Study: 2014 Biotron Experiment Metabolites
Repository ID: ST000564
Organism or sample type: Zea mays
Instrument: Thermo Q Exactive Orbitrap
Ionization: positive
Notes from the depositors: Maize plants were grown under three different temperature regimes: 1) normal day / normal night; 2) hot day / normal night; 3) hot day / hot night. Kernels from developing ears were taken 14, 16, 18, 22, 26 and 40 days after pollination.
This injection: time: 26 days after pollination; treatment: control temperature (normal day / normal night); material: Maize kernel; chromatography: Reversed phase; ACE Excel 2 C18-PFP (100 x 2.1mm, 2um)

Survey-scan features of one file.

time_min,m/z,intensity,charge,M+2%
14.99,90.507,1.2e5,-,-
14.99,336.311,1.9e5,1,-
15.03,84.058,3.1e5,-,-
15.05,84.045,1.6e5,-,-
15.06,110.522,6.3e5,-,-
15.06,421.266,1.5e5,-,-
15.07,81.521,9.5e4,-,-
15.07,132.036,1.0e5,-,-
15.08,98.985,1.5e5,-,-
15.08,110.522,6.0e5,-,-
15.09,254.248,4.5e5,1,-
15.10,89.507,5.4e5,-,-
15.10,299.258,1.1e5,1,-
15.11,738.506,2.4e5,-,-
15.11,275.259,9.2e4,-,-
15.12,524.372,2.0e5,1,-
15.12,97.077,3.6e5,-,-
15.12,209.190,3.2e5,1,-
15.13,83.053,1.4e5,-,-
15.14,89.507,5.2e5,-,-
15.14,83.081,1.7e5,-,-
15.14,83.042,9.1e4,-,-
15.15,90.507,1.1e5,-,-
15.17,81.521,8.3e4,-,-
15.18,109.023,5.3e5,-,-
15.18,84.045,1.7e5,-,-
15.18,131.534,9.1e5,-,-
15.19,110.522,5.8e5,-,-
15.19,89.507,5.5e5,-,-
15.20,83.054,1.2e5,-,-
15.20,403.233,8.2e4,-,-
15.22,199.170,4.7e5,-,-
15.22,111.117,2.8e5,-,-
15.22,383.368,1.9e5,-,-
15.22,717.526,1.2e6,1,-
15.22,90.507,1.0e5,-,-
15.23,575.505,1.1e5,-,-
15.24,132.036,1.1e5,-,-
15.25,89.507,5.1e5,-,-
15.25,739.507,1.1e5,-,-
15.26,742.540,1.3e5,-,-
15.27,246.132,2.5e5,2,-
15.27,225.619,2.2e5,2,-
15.27,371.183,1.3e5,1,-
15.27,245.226,1.0e5,1,-
15.28,337.274,8.1e5,1,3
15.28,263.237,5.9e5,1,-
15.28,98.985,1.3e5,-,-
15.28,391.251,2.1e5,1,-
15.28,83.053,1.9e5,-,-
15.28,413.233,1.5e5,1,-
15.30,340.284,1.0e5,1,-
15.30,81.521,9.1e4,-,-
15.31,83.081,1.8e5,-,-
15.31,83.042,1.2e5,-,-
15.32,90.507,1.1e5,-,-
15.32,285.279,8.1e4,-,-
15.33,89.507,4.9e5,-,-
15.35,84.058,3.3e5,-,-
15.36,110.522,6.2e5,-,-
15.37,223.206,4.9e5,1,-
15.38,313.274,1.2e5,-,-
15.38,83.045,9.4e4,-,-
15.39,90.507,1.1e5,-,-
15.41,89.507,5.0e5,-,-
15.41,132.035,1.0e5,-,-
15.41,407.279,9.4e4,1,-
15.43,90.507,1.2e5,-,-
15.44,475.345,2.0e5,1,-
15.44,497.327,1.3e5,-,-
15.45,246.132,1.3e5,2,-
15.45,89.507,5.1e5,-,-
15.45,356.288,1.3e5,-,-
15.45,90.507,1.0e5,-,-
15.45,225.619,9.9e4,2,-
15.46,110.522,5.9e5,-,-
15.46,83.069,2.2e5,-,-
15.47,89.507,4.9e5,-,-
15.47,83.052,1.3e5,-,-
15.49,90.507,1.0e5,-,-
15.52,280.264,9.1e5,1,-
15.52,83.041,1.8e5,-,-
15.52,90.507,1.3e5,-,-
15.54,84.045,1.5e5,-,-
15.56,83.042,1.2e5,-,-
15.57,98.985,1.4e5,-,-
15.57,89.507,5.0e5,-,-
15.57,83.053,2.1e5,-,-
15.58,83.081,1.7e5,-,-
15.58,90.507,1.2e5,-,-
15.60,110.522,5.3e5,-,-
15.60,132.036,1.2e5,-,-
15.61,89.507,4.6e5,-,-
15.61,333.151,8.6e4,-,-
15.61,374.302,8.5e4,1,-
15.62,279.232,4.5e5,1,-
15.62,352.321,1.9e5,1,-
15.63,102.034,6.8e5,-,-
15.65,89.507,4.9e5,-,-
15.66,110.522,6.1e5,-,-
15.67,102.034,6.3e5,-,-
15.70,110.522,5.3e5,-,-
15.71,89.507,4.9e5,-,-
15.72,407.183,9.3e4,1,-
15.73,90.507,1.2e5,-,-
15.74,110.522,5.1e5,-,-
15.74,132.036,9.8e4,-,-
15.74,83.045,8.6e4,-,-
15.75,89.507,4.4e5,-,-
15.75,84.045,1.3e5,-,-
15.76,90.507,1.0e5,-,-
15.76,98.985,1.0e5,-,-
15.78,89.507,4.5e5,-,-
15.78,83.081,1.7e5,-,-
15.80,83.069,1.9e5,-,-
15.82,90.507,9.0e4,-,-
15.82,86.097,8.1e4,-,-
15.83,859.534,1.1e5,-,-
15.83,98.985,1.1e5,-,-
15.85,89.507,4.4e5,-,-
15.85,97.077,3.9e5,-,-
15.87,554.175,1.3e5,-,-
15.88,89.507,4.2e5,-,-
15.88,714.553,3.7e5,1,-
15.88,599.503,3.1e5,-,-
15.88,736.535,1.3e5,1,-
15.90,696.540,8.1e4,-,-
15.92,98.985,1.1e5,-,-
15.92,600.507,1.6e5,1,-
15.93,797.598,4.9e5,1,-
15.93,84.058,3.2e5,-,-
15.94,802.551,7.0e5,-,-
15.94,235.206,2.4e5,1,-
15.94,219.175,1.0e5,-,-
15.95,417.247,1.2e5,2,-
15.96,89.507,3.8e5,-,-
15.98,89.507,3.8e5,-,-
15.99,427.246,1.9e5,1,-
15.99,127.112,1.2e5,-,-
15.99,98.985,1.1e5,-,-
15.99,422.290,1.0e5,-,-
16.00,111.092,3.6e5,-,-
16.00,405.264,9.7e4,1,-
16.00,801.549,1.4e6,-,-
16.00,796.594,8.6e5,-,-
16.00,442.408,1.4e5,-,-
16.02,812.617,2.3e5,-,-
16.02,619.521,2.1e5,-,-
16.02,784.582,1.9e5,-,-
16.02,86.097,1.1e5,-,-
16.03,773.589,1.0e5,-,-
16.04,337.274,1.2e6,1,-
16.04,618.517,8.8e5,-,-
16.04,782.569,8.6e5,-,-
16.04,758.571,4.3e5,-,-
16.04,814.634,2.3e5,-,-
16.04,746.607,1.7e5,-,-
16.04,760.587,5.7e5,-,-
16.04,83.082,1.8e5,-,-
16.05,803.555,2.1e5,-,-
16.05,83.069,2.1e5,-,-
16.05,86.097,9.1e4,-,-
16.05,762.595,8.9e4,-,-
16.06,783.572,4.1e5,-,-
16.07,961.587,1.2e6,1,18
16.07,956.630,7.4e5,-,-
16.07,132.035,9.3e4,-,-
16.07,83.077,8.4e4,-,-
16.07,98.513,4.1e5,-,-
16.07,84.058,3.6e5,-,-
16.08,335.258,3.7e5,-,-
16.08,658.540,9.7e4,-,-
16.08,744.590,3.1e5,-,-
16.08,742.573,1.2e5,-,-
16.08,734.568,9.8e4,-,-
16.09,957.632,4.0e5,1,-
16.09,83.041,2.0e5,-,-
16.09,84.045,1.5e5,-,-
16.09,813.685,1.2e5,-,-
16.09,336.261,1.1e5,-,-
16.09,90.507,9.5e4,-,-
16.10,83.081,2.0e5,-,-
16.10,597.488,1.6e5,-,-
16.10,86.097,1.0e5,-,-
16.12,89.507,3.6e5,-,-
16.12,777.553,9.8e4,-,-
16.12,656.525,8.8e4,-,-
16.12,132.035,8.5e4,-,-
16.12,101.060,8.1e4,-,-
16.13,83.053,1.9e5,-,-
16.13,497.266,1.4e5,-,-
16.13,357.300,9.6e4,-,-
16.14,185.092,2.1e5,-,-
16.14,90.507,8.6e4,-,-
16.15,97.077,3.7e5,1,-
16.16,98.985,1.1e5,-,-
16.16,84.045,1.3e5,-,-
16.18,89.507,3.7e5,-,-
16.19,123.092,2.6e5,-,-
16.19,83.041,1.9e5,-,-
